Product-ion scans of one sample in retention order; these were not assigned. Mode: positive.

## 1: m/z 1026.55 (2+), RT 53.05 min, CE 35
# w below 10%
491.34,570.40,641.36,736.35,853.58,894.53,905.43,944.61,1000.61,1355.92,1562.98
# m 10-30%
807.44,944.01,1147.65,1247.82,1318.88,1561.91
# s 30-70%
735.41,1998.83
# vs above 70% of base peak
806.42,1246.74,1317.80

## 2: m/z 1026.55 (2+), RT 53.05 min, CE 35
# w below 10%
491.38,570.41,641.25,894.51,905.58,935.56,1000.59,1199.58,1355.88,1891.53,1942.58,1966.37,1991.29,1996.03
# m 10-30%
944.10,1147.71,1561.87
# s 30-70%
735.48,806.46,1989.86
# vs above 70% of base peak
1246.74,1317.79

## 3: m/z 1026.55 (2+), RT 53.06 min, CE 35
# w below 10%
570.36,894.84,905.46,1148.70,1248.79,1319.82,1993.84,1996.43
# m 10-30%
491.27,736.42,807.44,944.04,944.65,1147.76,1561.90,1562.92
# s 30-70%
735.41
# vs above 70% of base peak
806.42,1246.76,1247.74,1317.78,1318.78

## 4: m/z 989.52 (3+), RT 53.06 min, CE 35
# w below 10%
491.35,807.53,905.46,934.61,1165.25,1351.89,1908.06,1926.36,1963.00,1979.42,1984.19,1985.00,1999.89
# m 10-30%
735.52,1031.65,1117.32,1992.93,1994.29
# s 30-70%
806.44,1116.64,1238.81
# vs above 70% of base peak
1081.25

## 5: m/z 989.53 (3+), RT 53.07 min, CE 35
# w below 10%
491.30,570.43,641.47,736.50,807.55,905.53,934.67,958.43,1031.79,1117.79,1351.96,1896.39,1940.76,1971.48,1974.65
# m 10-30%
735.37,806.41
# s 30-70%
1238.94
# vs above 70% of base peak
1081.41,1116.88

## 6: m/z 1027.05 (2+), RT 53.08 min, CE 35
# w below 10%
570.36,736.46,894.56,905.48,935.52,1199.49,1562.86,1952.90,1978.93,1996.36
# m 10-30%
491.38,807.56,944.21,1147.78,1247.79,1318.82,1561.84,1948.04
# s 30-70%
735.38,806.43
# vs above 70% of base peak
1246.77,1317.79

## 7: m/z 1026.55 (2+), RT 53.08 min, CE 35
# w below 10%
570.49,853.51,905.48,1000.63,1199.62,1355.72,1939.35,1980.22,1982.65,1987.95,1999.47
# m 10-30%
491.39,944.11,1147.71,1921.00,1922.35,1956.58
# s 30-70%
735.42,806.37,1561.83
# vs above 70% of base peak
1246.71,1317.86

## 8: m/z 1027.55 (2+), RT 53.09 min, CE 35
# w below 10%
641.53,894.85,905.46,1248.82,1861.86,1899.44,1997.70
# m 10-30%
491.26,736.40,943.96,944.63,1147.79,1319.87,1561.81,1562.87
# s 30-70%
735.43,807.45
# vs above 70% of base peak
806.37,1246.75,1247.75,1317.79,1318.78

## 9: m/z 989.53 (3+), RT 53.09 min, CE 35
# w below 10%
491.39,884.53,905.40,934.68,958.33,1082.43,1117.84,1351.88,1928.92,1952.31,1962.58,1977.52,1993.95,1998.16,1999.64
# m 10-30%
735.43,1031.78,1969.42
# s 30-70%
806.43,1238.83
# vs above 70% of base peak
1081.31,1116.78

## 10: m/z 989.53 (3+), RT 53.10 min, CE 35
# w below 10%
491.26,570.33,641.47,736.45,807.48,884.86,905.61,934.74,958.28,1082.37,1117.95,1352.25,1959.99,1991.51,1998.69,1999.36
# m 10-30%
735.39,1031.85
# s 30-70%
806.42,1238.96
# vs above 70% of base peak
1081.37,1116.88

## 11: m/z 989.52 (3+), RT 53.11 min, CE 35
# w below 10%
491.18,570.41,807.56,884.60,905.53,934.71,958.09,1031.72,1165.42,1239.28,1351.68,1900.22,1952.62,1957.82,1961.71,1965.28,1986.53
# m 10-30%
735.44,806.48,1238.65
# vs above 70% of base peak
1081.30,1116.82

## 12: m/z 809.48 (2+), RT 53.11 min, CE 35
# m 10-30%
1026.72
# s 30-70%
301.01,366.22,525.44,583.69,615.40,616.70,651.43,695.41,727.28,764.83,836.05,947.56,968.72,1571.83
# vs above 70% of base peak
473.49,649.31,792.72,795.55,799.98,1034.71,1145.67

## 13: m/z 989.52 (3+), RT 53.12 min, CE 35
# w below 10%
491.29,570.35,641.41,736.43,807.49,884.81,905.46,934.82,958.32,1031.86,1082.38,1117.87,1352.04,1932.90,1969.41,1991.31,1993.77
# m 10-30%
735.39,806.45
# s 30-70%
1239.00
# vs above 70% of base peak
1081.37,1116.89

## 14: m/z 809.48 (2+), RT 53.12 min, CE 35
# w below 10%
572.49,743.97,1127.64,1146.74
# m 10-30%
1046.61
# s 30-70%
473.41
# vs above 70% of base peak
1145.64

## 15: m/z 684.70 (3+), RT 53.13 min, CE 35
# w below 10%
491.32,574.50,596.89,620.54,659.37,735.45,806.49,1246.87,1317.75,1318.69,1991.22
# m 10-30%
623.99,781.54,894.62
# s 30-70%
629.81
# vs above 70% of base peak
944.16

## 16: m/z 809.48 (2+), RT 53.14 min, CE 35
# w below 10%
326.77,375.46,447.24,537.55,615.40,781.65,884.11,923.65
# m 10-30%
472.52,473.52,491.13,616.68,643.42,679.46,695.26,696.40,710.58,877.27,1002.57,1127.75
# s 30-70%
924.47
# vs above 70% of base peak
1145.69

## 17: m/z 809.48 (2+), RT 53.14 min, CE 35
# w below 10%
572.44,743.90,1127.68,1146.74
# m 10-30%
1046.73
# s 30-70%
473.43
# vs above 70% of base peak
1145.65

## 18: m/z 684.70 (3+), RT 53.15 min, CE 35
# w below 10%
491.39,574.39,596.65,620.36,624.00,735.40,767.66,782.14,806.39,905.44,945.42,1246.75,1317.84,1956.22
# m 10-30%
659.45,781.44
# s 30-70%
629.77,894.61
# vs above 70% of base peak
944.18

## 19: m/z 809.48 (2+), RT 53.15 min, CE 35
# w below 10%
573.32,1047.69,1127.72
# m 10-30%
474.41,572.28,744.13,1046.61
# s 30-70%
473.37,1146.70
# vs above 70% of base peak
1145.72

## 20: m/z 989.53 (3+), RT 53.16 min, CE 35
# w below 10%
491.30,641.40,884.82,905.44,934.86,1031.63,1032.39,1352.05,1983.97,1998.74,1999.62
# m 10-30%
736.36,807.45,1238.67,1993.33
# s 30-70%
735.35,806.44,1081.12,1116.63,1239.40
# vs above 70% of base peak
1081.79,1117.38

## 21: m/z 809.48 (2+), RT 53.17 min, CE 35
# w below 10%
299.52,330.49,436.55,453.16,464.16,473.32,475.09,490.88,538.47,609.65,680.33,765.60,769.04,781.72,793.71,801.64,1046.46,1127.88
# m 10-30%
696.37,791.66,1002.39
# vs above 70% of base peak
1145.68

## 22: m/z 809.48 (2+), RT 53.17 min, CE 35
# w below 10%
572.40,743.94,1127.67
# m 10-30%
1046.68
# s 30-70%
473.37
# vs above 70% of base peak
1145.65

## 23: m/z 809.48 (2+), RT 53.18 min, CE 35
# w below 10%
474.40,947.50,1047.50,1127.66,1128.88
# m 10-30%
572.34,744.18,1046.63
# s 30-70%
473.32,1146.69
# vs above 70% of base peak
1145.67

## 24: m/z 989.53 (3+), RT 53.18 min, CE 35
# w below 10%
912.82,919.87,1900.36,1913.49,1960.87,1969.93,1971.74,1981.60,1985.83,1987.27,1990.99,1994.13
# m 10-30%
1954.66,1970.55,1988.33,1990.25,1994.95,1999.86
# s 30-70%
1903.34,1945.44
# vs above 70% of base peak
1929.31,1938.76

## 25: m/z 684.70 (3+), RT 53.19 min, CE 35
# w below 10%
491.32,574.33,596.68,620.52,735.43,806.47,895.28,935.46,945.58,1246.71,1317.72,1562.00,1955.93,1972.79,1991.33
# m 10-30%
623.99,659.49,781.63
# s 30-70%
629.77,894.56,944.60
# vs above 70% of base peak
944.00

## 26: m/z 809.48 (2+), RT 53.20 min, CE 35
# w below 10%
572.35,573.49,1047.72,1127.74,1128.91
# m 10-30%
474.37,744.10,1046.60
# s 30-70%
473.34,1146.70
# vs above 70% of base peak
1145.69

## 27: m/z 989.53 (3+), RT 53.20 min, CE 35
# w below 10%
1805.31,1883.48,1887.43,1899.29,1932.39,1962.95,1965.15,1980.16,1983.79,1992.01,1997.64
# m 10-30%
1893.66,1909.87,1925.38,1967.77,1974.91,1981.73,1993.58,1996.79,1998.68
# s 30-70%
1943.25
# vs above 70% of base peak
1973.27

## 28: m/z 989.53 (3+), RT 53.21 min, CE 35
# w below 10%
570.43,641.40,884.83,905.40,958.42,1031.57,1082.88,1352.09,1978.70
# m 10-30%
736.42,807.48,934.93,1032.32,1239.80,1969.42
# s 30-70%
735.33,806.44,1081.18,1116.70,1239.12
# vs above 70% of base peak
1081.85,1117.35

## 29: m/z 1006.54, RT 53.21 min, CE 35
# w below 10%
339.36,421.94,529.40,688.16,821.14,872.05,876.97,881.63,900.53,953.61,992.74
# m 10-30%
301.95,351.26,379.21,416.25,449.97,628.49,660.51
# s 30-70%
591.27,989.37
# vs above 70% of base peak
478.32,705.39

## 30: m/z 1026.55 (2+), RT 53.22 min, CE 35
# m 10-30%
737.47,808.49,842.65,1148.78,1562.03,1562.94,1563.89,1972.74,1986.05,1986.72
# s 30-70%
735.43,736.44,806.48,807.46,944.83,1246.92,1317.81,1319.85,1967.76
# vs above 70% of base peak
1247.79,1248.75,1318.83

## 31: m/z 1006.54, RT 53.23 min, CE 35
# w below 10%
853.61
# m 10-30%
381.83,398.43,416.36,478.09,762.62
# s 30-70%
705.28,893.53,962.68,988.73
# vs above 70% of base peak
976.65,989.85

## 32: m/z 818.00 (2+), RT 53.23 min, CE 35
# w below 10%
279.12,1278.65
# m 10-30%
427.99,457.73,462.24,473.26,681.29,713.65,723.51,768.95,773.56,800.58,942.64,954.92,982.21,1002.28,1055.68,1200.81
# s 30-70%
545.79,799.76
# vs above 70% of base peak
781.67,790.29

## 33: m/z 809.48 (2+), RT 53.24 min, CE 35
# w below 10%
475.44,572.39,573.47,744.53,792.63,1046.69,1048.61,1093.94,1127.71,1129.79
# m 10-30%
1047.59,1093.18,1128.72
# s 30-70%
473.40,474.34,1145.70,1147.79
# vs above 70% of base peak
1146.71

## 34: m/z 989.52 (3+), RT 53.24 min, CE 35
# w below 10%
1112.71,1908.50,1986.93,1996.99
# m 10-30%
1887.60,1907.59,1911.10,1917.50,1922.93,1942.59,1964.21,1966.31,1969.70,1971.18,1972.72,1978.16,1980.28,1983.92,1994.76
# s 30-70%
1937.52,1977.54
# vs above 70% of base peak
1982.07

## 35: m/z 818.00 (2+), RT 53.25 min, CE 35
# m 10-30%
453.28,474.72,514.55,553.17,703.69,759.88,781.51,790.54,881.63,907.90,968.54,990.38,1001.19,1104.93,1207.86,1508.85
# s 30-70%
473.16,683.90,687.64,879.41
# vs above 70% of base peak
620.51,780.49

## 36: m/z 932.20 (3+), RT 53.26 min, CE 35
# w below 10%
855.43,1094.91,1991.11
# m 10-30%
822.58,850.86,1889.71,1931.19,1933.53,1969.29,1973.72,1977.33,1992.54
# s 30-70%
1027.25,1177.79,1282.95,1885.20,1899.44,1955.91,1997.00
# vs above 70% of base peak
893.29,1898.17,1935.94

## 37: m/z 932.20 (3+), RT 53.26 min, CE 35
# w below 10%
731.15,949.13,1094.77,1700.82,1885.09,1904.35,1924.99
# m 10-30%
742.40,765.96,822.54,851.13,855.70,898.64,1151.90,1334.53,1918.00,1966.27
# s 30-70%
1027.28,1983.50
# vs above 70% of base peak
893.32,1177.83,1282.99

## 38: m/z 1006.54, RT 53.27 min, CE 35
# w below 10%
416.13,566.45,838.59,904.64,988.54
# m 10-30%
351.19,427.46,450.45,554.51,591.36,628.62,666.54,779.67,792.85,802.74,862.83,962.91
# s 30-70%
705.24,785.24,989.72
# vs above 70% of base peak
478.27,977.48

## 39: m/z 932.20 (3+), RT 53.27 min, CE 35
# m 10-30%
1940.19,1953.09,1959.23,1963.51,1973.59,1985.42,1987.73
# s 30-70%
1881.81,1925.77,1952.36,1961.64,1980.56,1986.46,1989.49,1990.85,1992.64,1994.74,1997.29,1998.88
# vs above 70% of base peak
1945.67,1966.49,1982.53

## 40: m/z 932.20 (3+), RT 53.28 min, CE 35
# w below 10%
548.14,731.19,742.46,765.79,823.08,914.47,949.16,1178.82,1334.74,1950.25,1995.44
# m 10-30%
822.37,851.12,855.77,898.60,1094.78,1151.76
# s 30-70%
1027.30,1177.95,1282.71,1283.35
# vs above 70% of base peak
893.42

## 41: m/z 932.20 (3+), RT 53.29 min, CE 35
# w below 10%
765.95,914.51,948.86,1077.61,1530.79,1931.85,1986.78
# m 10-30%
742.52,822.38,850.89,855.40,898.64,1094.77,1151.84,1334.58,1979.34,1987.62
# s 30-70%
1027.10,1177.66,1938.48
# vs above 70% of base peak
893.19,1282.72

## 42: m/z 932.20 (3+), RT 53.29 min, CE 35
# w below 10%
547.99,765.80,914.51,1034.79,1077.39,1095.72,1983.41
# m 10-30%
742.47,822.56,851.09,855.67,898.69,949.18,1094.74,1151.78,1334.68,1986.06
# s 30-70%
1027.31,1282.72,1283.33
# vs above 70% of base peak
893.29,1178.01

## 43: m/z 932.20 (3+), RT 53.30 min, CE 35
# w below 10%
1850.86,1872.14,1919.48,1926.78,1929.79,1941.41,1953.06,1960.08,1962.41,1973.76,1975.86,1976.84,1983.15,1986.45,1989.25
# m 10-30%
1931.46,1953.94,1985.57,1991.23,1995.42
# s 30-70%
1939.16
# vs above 70% of base peak
1997.08

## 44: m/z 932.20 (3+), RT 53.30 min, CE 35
# w below 10%
899.69,949.14,1152.80,1334.60,1951.26,1975.05,1985.27
# m 10-30%
742.36,766.09,822.60,851.12,855.71,898.59,1027.05,1027.79,1094.79,1151.75,1177.62,1282.65
# s 30-70%
1178.26,1283.31
# vs above 70% of base peak
893.40

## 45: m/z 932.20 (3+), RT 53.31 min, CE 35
# w below 10%
823.58,949.84,1094.92,1095.80,1151.72,1845.81,1966.33
# m 10-30%
822.79,851.47,856.05,898.73,1027.49,1152.94,1178.17,1283.21,1937.75,1942.24,1995.40
# s 30-70%
1028.23,1178.80,1283.89
# vs above 70% of base peak
893.84

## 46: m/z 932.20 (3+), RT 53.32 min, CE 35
# w below 10%
731.01,765.84,1700.80,1987.17
# m 10-30%
742.51,822.40,851.03,855.47,898.71,1094.75,1151.81,1334.68,1905.18,1956.69,1992.00,1996.72,1997.91
# s 30-70%
1027.21,1990.72
# vs above 70% of base peak
893.24,1177.70,1282.78

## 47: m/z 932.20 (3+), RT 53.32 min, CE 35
# w below 10%
730.88,823.05,914.50,949.16,1530.61,1643.84,1700.78,1988.87
# m 10-30%
742.56,765.87,822.36,850.97,855.62,898.64,1094.79,1151.82,1334.58
# s 30-70%
1027.24,1177.83,1996.75
# vs above 70% of base peak
893.31,1282.96

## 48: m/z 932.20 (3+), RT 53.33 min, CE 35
# m 10-30%
731.09,893.10,1027.11,1832.44,1884.05,1884.71,1913.01,1940.20,1944.30,1953.36,1958.09,1960.32,1962.20,1969.47,1970.34,1984.35,1996.02
# s 30-70%
1282.65,1990.08,1994.87
# vs above 70% of base peak
1968.19,1998.03

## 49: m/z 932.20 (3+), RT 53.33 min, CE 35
# w below 10%
547.96,730.88,949.10,1055.86,1152.89
# m 10-30%
742.43,766.01,822.51,851.11,855.65,898.66,1094.82,1151.75,1177.61,1334.57,1971.64,1993.87
# s 30-70%
1027.34,1178.29,1282.70,1283.37
# vs above 70% of base peak
893.46

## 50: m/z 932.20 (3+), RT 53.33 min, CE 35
# w below 10%
742.41,743.49,852.09,1094.80,1095.83,1985.29,1988.80
# m 10-30%
766.60,823.21,851.27,855.96,898.73,1028.13,1152.83,1284.36,1974.38,1996.93
# s 30-70%
1027.43,1178.14,1178.79,1283.70
# vs above 70% of base peak
893.79

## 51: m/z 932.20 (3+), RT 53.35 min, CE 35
# w below 10%
576.94,851.35,851.97,1948.61,1997.49
# m 10-30%
766.61,822.74,823.40,856.05,1027.43,1028.11,1151.79,1152.80,1897.33,1915.05,1953.62,1955.46,1977.80,1994.68
# s 30-70%
1178.54
# vs above 70% of base peak
893.82,1283.71

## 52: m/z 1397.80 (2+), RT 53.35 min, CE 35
# m 10-30%
898.56,1077.47,1094.71,1177.70,1205.55,1264.84,1530.66,1700.85,1896.84
# s 30-70%
1151.77,1282.75,1334.60,1339.19,1589.95,1643.76,1717.96,1881.05,1984.83,1992.38,1994.05
# vs above 70% of base peak
1460.97,1982.91

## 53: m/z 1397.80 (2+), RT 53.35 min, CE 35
# m 10-30%
898.67,1531.74,1700.85,1701.84,1881.34,1898.09,1995.24
# s 30-70%
1094.70,1152.85,1178.12,1334.61,1335.64,1590.96,1643.77,1644.70,1719.08,1882.23
# vs above 70% of base peak
1151.79,1283.17,1339.72,1460.95,1461.98

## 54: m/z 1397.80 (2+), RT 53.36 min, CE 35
# m 10-30%
898.74,1077.55,1094.80,1205.58,1264.82,1530.66,1590.08,1701.03,1718.10,1891.62,1896.81,1912.35,1968.92,1991.83,1994.18
# s 30-70%
1151.69,1282.71,1334.68,1339.24,1643.76,1881.12
# vs above 70% of base peak
1460.94

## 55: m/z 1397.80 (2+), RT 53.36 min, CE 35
# m 10-30%
1095.76,1265.96,1336.71,1591.08,1645.83,1701.83,1882.18,1883.13,1996.02
# s 30-70%
1151.72,1152.81,1178.47,1334.55,1335.58,1460.95,1463.01,1644.85,1719.07,1954.61
# vs above 70% of base peak
1283.62,1340.14,1461.96

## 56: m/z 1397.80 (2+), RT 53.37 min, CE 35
# m 10-30%
898.68,1077.47,1094.74,1177.59,1205.68,1264.83,1530.62,1700.95,1896.89,1917.38,1984.66,1994.19
# s 30-70%
1151.82,1282.79,1589.98,1643.71,1718.01,1881.17
# vs above 70% of base peak
1334.60,1339.23,1460.97,1997.27

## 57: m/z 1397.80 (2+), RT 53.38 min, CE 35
# m 10-30%
898.69,1094.65,1152.76,1177.98,1264.80,1589.97,1643.75,1644.84,1701.82,1881.05,1882.15,1988.91,1995.43,1996.22
# s 30-70%
1151.79,1283.18,1334.58,1335.63,1339.66,1460.98,1461.95
# vs above 70% of base peak
1999.68

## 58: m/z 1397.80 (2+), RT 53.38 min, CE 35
# w below 10%
1774.73,1944.64
# m 10-30%
1151.76,1282.72,1460.71,1922.25,1932.27,1942.90,1951.89,1958.02,1959.11,1982.62,1986.76,1988.62,1996.85
# s 30-70%
1862.14,1939.27,1966.17,1975.25
# vs above 70% of base peak
1978.23,1979.20,1993.21

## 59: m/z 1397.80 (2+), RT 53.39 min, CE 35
# m 10-30%
1178.79,1336.73,1591.03,1645.87,1701.85,1719.18,1882.25,1883.14,1948.69,1951.72
# s 30-70%
898.62,1151.81,1152.77,1334.60,1335.65,1461.04,1461.95,1463.03,1644.85,1961.59
# vs above 70% of base peak
1283.66,1340.09

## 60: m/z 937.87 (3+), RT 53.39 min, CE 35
# w below 10%
1903.69,1949.71,1988.22
# m 10-30%
830.85,898.94,925.11,989.62,1029.95,1056.38,1889.63,1890.54,1935.63,1937.69,1975.94,1980.84,1985.84,1995.08,1996.34
# s 30-70%
1856.52,1946.44,1979.90
# vs above 70% of base peak
1876.32

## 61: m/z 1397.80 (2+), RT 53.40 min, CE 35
# w below 10%
914.54
# m 10-30%
898.75,1077.53,1094.82,1177.68,1205.52,1264.92,1530.73,1700.95,1875.76,1881.10,1896.88,1994.15,1997.59
# s 30-70%
1151.79,1282.77,1334.60,1339.28,1589.99,1643.72,1718.04
# vs above 70% of base peak
1460.97

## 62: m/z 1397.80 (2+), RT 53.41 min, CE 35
# m 10-30%
898.67,1094.67,1264.86,1644.74,1960.99,1966.77,1994.57
# s 30-70%
1151.75,1152.85,1178.27,1283.09,1334.62,1335.61,1462.02,1590.01,1591.04,1643.82,1881.31,1882.15,1993.69
# vs above 70% of base peak
1339.69,1460.91

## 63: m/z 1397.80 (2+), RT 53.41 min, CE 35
# m 10-30%
1094.83,1177.79,1203.69,1205.61,1530.80,1700.93,1718.03,1963.23,1969.03,1986.51,1997.80
# s 30-70%
1151.71,1282.76,1334.58,1339.25,1590.11,1643.70,1881.15,1970.64,1994.21
# vs above 70% of base peak
1460.98,1951.00

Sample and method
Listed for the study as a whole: food metagenome, blank sample
Instrument: LTQ-FT (Thermo Fisher Scientific)
Sample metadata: organism: food metagenome; food: Cheese (Parmesan)
Title: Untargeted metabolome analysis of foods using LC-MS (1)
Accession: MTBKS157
